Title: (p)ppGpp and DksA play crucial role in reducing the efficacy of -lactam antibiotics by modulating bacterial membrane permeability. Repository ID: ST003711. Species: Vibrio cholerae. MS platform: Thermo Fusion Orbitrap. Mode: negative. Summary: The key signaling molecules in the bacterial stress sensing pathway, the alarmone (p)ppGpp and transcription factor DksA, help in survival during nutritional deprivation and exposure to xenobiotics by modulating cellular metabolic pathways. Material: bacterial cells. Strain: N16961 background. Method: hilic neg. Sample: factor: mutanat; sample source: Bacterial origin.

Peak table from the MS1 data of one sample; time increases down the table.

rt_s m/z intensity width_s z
180 242.7904 1.3e4 9 -
180 384.9568 1.2e4 7 -
180 438.7553 1.2e4 7 -
180 171.0079 1.1e4 7 -
180 290.8406 1.1e4 9 -
180 137.9178 1.1e4 12 -
180 212.0751 7.4e3 32 -
180 116.0796 7.1e3 129 -
180 244.9824 7.0e3 21 -
180 380.8893 6.9e3 58 -
180 169.8771 6.2e3 14 -
180 387.2755 6.0e3 76 -
180 372.9884 5.8e3 105 -
180 408.9465 5.7e3 27 -
182 173.0819 5.1e4 9 -
182 311.0242 4.5e4 9 -
182 411.1079 3.9e4 12 1
182 92.9278 3.8e4 11 -
182 184.8314 3.5e4 11 -
182 344.1828 3.2e4 14 -
182 119.9468 2.6e4 9 -
182 331.1625 2.5e4 14 -
182 313.0214 1.7e4 7 -
182 267.1463 1.7e4 9 -
182 146.9658 1.5e4 7 -
182 318.7202 1.5e4 7 -
182 248.0601 1.5e4 7 -
182 135.9708 1.5e4 154 -
182 162.9398 1.5e4 9 -
182 406.6297 1.3e4 7 -
182 112.8970 1.1e4 12 -
182 186.8286 1.1e4 9 -
182 114.0195 1.1e4 27 -
182 213.1861 1.0e4 60 -
182 326.1879 9.8e3 37 -
182 208.0130 9.2e3 11 -
182 335.0685 8.7e3 7 -
182 166.8605 7.6e3 7 -
182 687.4798 7.4e3 11 -
182 435.1523 7.3e3 12 -
182 348.9254 6.8e3 16 -
182 213.1245 5.2e3 9 -
184 165.0192 5.5e4 12 -
184 247.1705 4.3e4 174 -
184 450.9155 4.1e4 25 -
184 163.0400 3.0e4 11 -
184 488.8714 2.9e4 32 -
184 141.9236 2.6e4 103 -
184 584.1931 1.6e4 14 2
184 378.1673 1.6e4 11 -
184 526.8451 1.3e4 12 -
184 474.8945 1.2e4 30 -
184 304.0344 1.1e4 9 -
184 181.0506 1.1e4 7 -
184 189.0880 1.1e4 11 -
184 564.8013 9.3e3 28 -
184 548.8273 7.4e3 25 -
184 382.8864 7.3e3 129 -
184 200.1737 6.2e3 64 -
184 159.1025 5.1e3 16 -
184 243.0062 4.8e3 14 -
186 414.9388 6.0e4 48 -
186 416.9360 4.7e4 48 1
186 452.9127 3.8e4 30 -
186 490.8687 3.2e4 32 -
186 672.3579 2.5e4 12 1
186 398.9648 2.1e4 48 -
186 211.0014 2.0e4 9 -
186 505.1724 1.8e4 9 -
186 483.0408 1.7e4 7 -
186 454.9100 1.4e4 12 -
186 91.0551 1.2e4 7 -
186 219.0987 1.0e4 9 -
186 434.9415 9.5e3 30 -
186 436.9387 8.5e3 28 -
186 445.1215 8.5e3 12 -
186 870.8569 7.3e3 27 -
186 139.9754 7.3e3 32 -
186 293.0032 6.9e3 87 -
188 155.0461 1.3e4 9 -
188 220.0828 9.8e3 9 -
188 167.0210 8.4e3 7 -
188 406.9495 6.4e3 172 -
188 108.0214 6.2e3 19 -
188 224.1657 6.0e3 18 -
188 385.0093 5.8e3 41 -
189 373.1003 2.4e4 12 -
189 265.9163 2.2e4 18 -
189 268.2365 2.2e4 14 -
189 463.0278 2.1e4 43 -
189 598.1504 1.3e4 37 -
189 612.0878 1.0e4 37 -
189 636.1061 7.6e3 35 -
189 649.0582 7.1e3 37 -
191 645.0639 5.5e4 41 1
191 685.0168 4.1e4 41 1
191 718.9966 2.3e4 41 -
191 267.0336 1.7e4 9 -
191 268.2393 1.6e4 14 -
191 667.0458 1.2e4 37 -
191 348.9978 1.1e4 41 -
191 633.0661 9.2e3 37 -
191 706.9991 8.7e3 37 -
191 595.1102 6.8e3 34 -
191 307.0515 5.3e3 7 -
193 349.0767 4.9e4 41 1
193 951.1007 1.4e4 37 -
193 935.1262 6.2e3 32 -
195 267.0285 1.0e4 16 -
195 632.0723 6.2e3 35 -
195 653.1813 6.1e3 14 -
195 451.0101 5.0e3 37 -
196 459.0330 1.3e4 16 -
196 174.9779 1.2e4 16 -
196 277.8610 1.0e4 16 -
196 267.1207 1.0e4 18 -
196 570.9213 7.3e3 12 -
196 534.9447 6.6e3 7 -
196 217.9709 6.5e3 14 -
196 532.9651 6.3e3 11 -
196 461.0301 5.8e3 12 -
196 213.1496 5.0e3 48 -
198 423.0562 4.8e4 16 1
198 190.9519 2.9e4 16 -
198 273.0016 2.0e4 11 -
198 496.9887 1.6e4 14 -
198 756.9520 1.5e4 43 -
198 228.9079 1.2e4 16 -
198 257.0284 1.2e4 12 -
198 461.0122 1.1e4 16 -
198 192.9489 9.9e3 12 -
198 238.9368 8.5e3 12 -
198 498.9861 7.3e3 14 -
198 832.8826 5.7e3 28 -
200 254.0801 2.9e4 11 -
200 267.1251 2.0e4 7 -
200 256.0777 1.1e4 9 -
200 279.8580 1.0e4 16 -
200 669.0429 9.3e3 35 -
200 407.0823 6.9e3 19 -
200 201.9970 6.6e3 12 -
200 117.0347 6.5e3 11 -
200 572.9188 6.2e3 9 -
200 691.1372 5.6e3 14 -
200 117.0035 5.3e3 11 -
202 647.0610 3.8e4 41 1
202 160.0614 1.5e4 9 -
202 222.0634 1.2e4 30 -
202 880.1695 6.1e3 35 -
202 794.9268 5.6e3 27 -
202 95.0249 5.2e3 27 -
202 256.7675 4.8e3 12 -
204 449.0121 3.1e4 41 1
204 720.9938 2.4e4 41 1
204 796.9053 8.1e3 37 -
204 408.9937 7.7e3 37 -
204 357.2146 7.1e3 11 -
204 108.0212 7.0e3 12 -
204 336.0644 6.2e3 32 -
204 103.0399 5.8e3 32 -
205 683.0197 5.3e4 41 1
205 631.0692 2.3e4 39 -
205 426.9650 1.3e4 44 -
205 794.9078 7.7e3 23 -
205 423.0093 6.9e3 41 -
205 562.8039 5.8e3 21 -
207 720.9755 2.6e4 41 1
207 438.9832 2.4e4 44 -
207 657.0720 2.0e4 37 1
207 879.1677 1.9e4 37 -
207 327.0293 1.8e4 44 -
207 758.9494 1.7e4 41 -
207 953.1010 1.0e4 37 -
207 917.1220 9.3e3 35 -
207 731.0043 8.8e3 23 -
207 710.0385 7.3e3 39 -
207 989.0756 7.1e3 35 -
207 719.9993 6.7e3 23 -
207 221.0667 5.4e3 50 -
207 514.9132 5.4e3 27 -
209 647.0430 6.0e4 41 -
209 152.9957 2.3e4 9 -
209 610.0908 2.2e4 39 -
209 434.9963 1.8e4 39 -
209 400.9620 1.4e4 46 -
209 440.9806 1.1e4 44 -
209 724.9709 6.4e3 37 -
209 397.0800 5.8e3 41 -
209 342.0033 5.2e3 37 -
211 593.1131 1.8e4 41 1
211 268.2393 1.6e4 16 -
211 705.0019 1.2e4 39 -
211 306.0447 8.8e3 39 -
211 655.1136 6.7e3 34 -
211 532.9738 6.5e3 28 -
212 151.0453 4.3e4 7 -
212 265.9200 1.3e4 14 -
212 352.0900 5.2e3 19 -
212 102.0640 4.8e3 32 -
214 188.0928 5.0e4 7 -
214 267.0192 2.7e4 30 -
214 304.0476 2.6e4 41 -
214 267.1253 2.5e4 12 -
214 196.0727 1.1e4 25 -
216 803.2356 3.9e4 28 1
216 342.0095 3.7e4 44 -
216 456.0790 3.4e4 16 1
216 557.1364 3.4e4 37 1
216 649.0404 2.9e4 43 1
216 368.0251 2.3e4 46 -
216 879.1453 1.7e4 25 1
216 648.0464 1.7e4 39 -
216 353.0332 1.7e4 41 -
216 671.0876 1.5e4 39 -
216 346.9998 1.3e4 43 -
216 687.0138 9.3e3 39 -
216 952.1036 8.2e3 25 -
216 745.0199 7.2e3 30 -
216 447.0538 6.2e3 37 -
216 953.0772 6.2e3 23 -
216 899.1503 4.8e3 21 -
216 156.0665 4.8e3 35 -
218 877.1683 4.9e4 37 1
218 335.0611 3.7e4 39 -
218 611.0840 3.5e4 41 -
218 841.1911 2.9e4 25 1
218 418.1232 2.8e4 16 1
218 358.1985 2.5e4 41 -
218 915.1224 1.7e4 27 1
218 287.1251 1.2e4 25 -
218 433.0380 1.1e4 39 -
218 760.1369 1.1e4 12 -
218 834.0693 9.8e3 16 -
218 641.0979 6.8e3 34 -
218 686.2038 6.8e3 7 -
218 302.1723 6.6e3 21 -
218 266.8172 5.6e3 35 -
218 506.9703 5.5e3 16 -
218 427.9152 4.9e3 14 -
219 267.1285 2.1e4 19 -
219 187.0975 1.6e4 21 -
219 492.0557 1.6e4 18 -
219 361.1730 1.5e4 27 -
219 839.2121 1.4e4 25 1
219 796.1129 6.5e3 14 -
219 534.1707 6.3e3 16 -
219 191.0211 6.2e3 34 -
219 798.1111 5.6e3 11 -
219 724.1596 5.5e3 9 -
219 403.3067 5.0e3 25 -
221 325.0322 5.6e4 44 1
221 540.0405 1.1e4 12 -
221 532.0091 6.8e3 14 -
221 265.0584 5.7e3 30 -
221 514.0376 5.2e3 12 -
223 133.0154 6.0e4 16 -
223 231.1351 5.1e4 11 1
223 424.9676 3.2e4 41 -
223 530.0117 1.6e4 16 -
223 530.0292 1.1e4 16 -
223 522.9446 9.0e3 41 -
223 836.0669 8.8e3 16 -
223 494.0530 8.3e3 11 -
223 512.9158 7.1e3 41 -
223 550.0142 6.8e3 19 -
223 145.1122 5.4e3 14 -
225 565.9883 2.5e4 18 1
225 528.0325 1.5e4 18 -
225 492.8659 1.4e4 9 -
225 601.9650 1.3e4 12 -
225 603.9623 1.2e4 12 -
225 548.8274 1.0e4 7 -
225 380.9774 9.7e3 46 -
225 603.9443 8.5e3 12 -
225 498.9004 8.1e3 41 -
225 415.9422 7.9e3 16 -
225 201.1244 7.8e3 7 -
225 514.9132 5.9e3 7 -
225 404.0018 5.7e3 44 -
225 605.9414 5.2e3 11 -
227 296.1002 2.8e4 37 -
227 248.0192 2.3e4 28 -
227 564.8012 1.4e4 9 -
227 472.8975 1.1e4 11 -
227 639.9209 9.5e3 11 -
227 641.9185 9.3e3 14 -
227 350.0511 8.7e3 23 -
227 361.0090 8.5e3 30 -
227 715.8502 8.3e3 12 -
227 141.0920 7.6e3 220 -
227 136.9967 7.2e3 53 -
227 566.7985 6.8e3 7 -
227 160.8436 5.5e3 74 -
227 364.0667 4.8e3 27 -
228 248.9734 9.1e3 169 -
228 348.0540 8.9e3 12 -
228 232.0453 7.2e3 21 -
228 190.9518 5.6e3 25 -
228 126.0195 4.9e3 21 -
230 299.9046 4.1e4 16 -
230 234.0036 3.9e4 18 -
230 259.9515 2.4e4 18 -
230 208.0008 1.9e4 16 -
230 171.0298 1.2e4 7 -
230 208.0477 1.1e4 28 -
230 317.9651 1.1e4 16 -
230 321.9519 6.9e3 12 -
230 158.9117 6.5e3 60 -
230 288.1567 6.4e3 9 -
230 331.9808 5.9e3 14 -
230 131.0712 5.9e3 97 -
230 112.9878 5.8e3 78 -
230 445.7727 5.6e3 11 -
230 229.0485 5.4e3 7 -
232 335.8813 5.6e4 18 -
232 151.0389 2.7e4 27 -
232 319.9072 2.6e4 19 -
232 162.9398 1.4e4 30 -
232 560.8633 1.4e4 12 -
232 283.9305 1.2e4 16 -
232 558.8662 9.0e3 14 -
232 321.9044 8.8e3 16 -
232 218.0296 8.7e3 27 -
232 336.1587 8.4e3 11 -
232 303.9332 7.6e3 14 -
232 381.8690 6.4e3 7 -
232 209.9978 6.4e3 12 -
232 691.5674 5.8e3 14 -
232 107.0361 5.7e3 27 -
232 634.7963 5.2e3 7 -
234 297.9074 5.1e4 18 -
234 184.8314 2.9e4 46 -
234 317.9101 2.8e4 18 -
234 337.8785 2.3e4 16 -
234 245.9746 1.1e4 16 -
234 301.9020 9.3e3 14 -
234 309.9337 9.1e3 16 -
234 301.9363 8.5e3 12 -
234 707.5416 7.9e3 12 -
234 291.9624 7.6e3 14 -
234 196.0476 7.6e3 27 -
234 709.5388 7.2e3 12 -
234 562.8606 5.5e3 7 -
234 409.8139 5.5e3 12 -
234 708.7288 5.2e3 9 -
234 705.5442 5.1e3 11 -
235 333.8841 5.2e4 18 -
235 261.9486 2.1e4 14 -
235 307.9362 1.9e4 18 -
235 281.9335 1.5e4 18 -
235 211.0014 1.2e4 7 -
235 373.8372 1.2e4 14 -
235 186.8285 1.0e4 50 -
235 96.9219 9.6e3 50 -
235 150.0018 9.5e3 220 -
235 304.0633 9.3e3 21 -
235 158.9390 9.0e3 122 -
235 166.8605 8.4e3 44 -
235 104.9537 8.1e3 43 -
235 523.6998 7.9e3 9 -
235 261.8927 6.2e3 35 -
235 631.6117 6.0e3 9 -
235 521.7024 5.8e3 11 -
235 617.6348 5.6e3 12 -
235 192.9586 5.3e3 32 -
235 375.8345 5.1e3 9 -
237 243.9775 1.9e4 16 -
237 180.0162 1.2e4 21 -
237 371.8400 8.9e3 14 -
237 340.0222 8.6e3 21 -
237 283.7863 7.9e3 39 -
237 154.0369 7.7e3 55 -
237 449.7673 7.6e3 9 -
237 118.9693 7.2e3 37 -
237 185.0818 6.5e3 16 -
237 324.9138 6.0e3 14 -
237 147.0298 4.9e3 7 -
239 302.0663 2.9e4 23 -
239 300.8694 1.2e4 39 -
239 302.0996 7.6e3 34 -
239 213.0379 7.6e3 11 -
239 256.9029 7.2e3 25 -
239 257.2399 6.8e3 71 -
239 447.7699 6.7e3 16 -
239 462.5909 6.3e3 19 -
241 181.0479 2.4e4 21 -
241 240.7933 1.6e4 44 -
241 121.9439 1.4e4 28 -
241 112.8970 1.4e4 50 -
241 109.0406 1.1e4 147 -
241 222.9681 1.1e4 27 -
241 182.0319 9.6e3 25 -
241 168.8575 9.2e3 43 -
241 185.1547 8.5e3 193 -
241 300.7491 8.3e3 43 -
241 280.8117 7.0e3 27 -
241 348.9253 6.0e3 112 -
241 288.0840 6.0e3 30 -
241 374.8020 6.0e3 21 -
241 540.1685 5.5e3 12 -
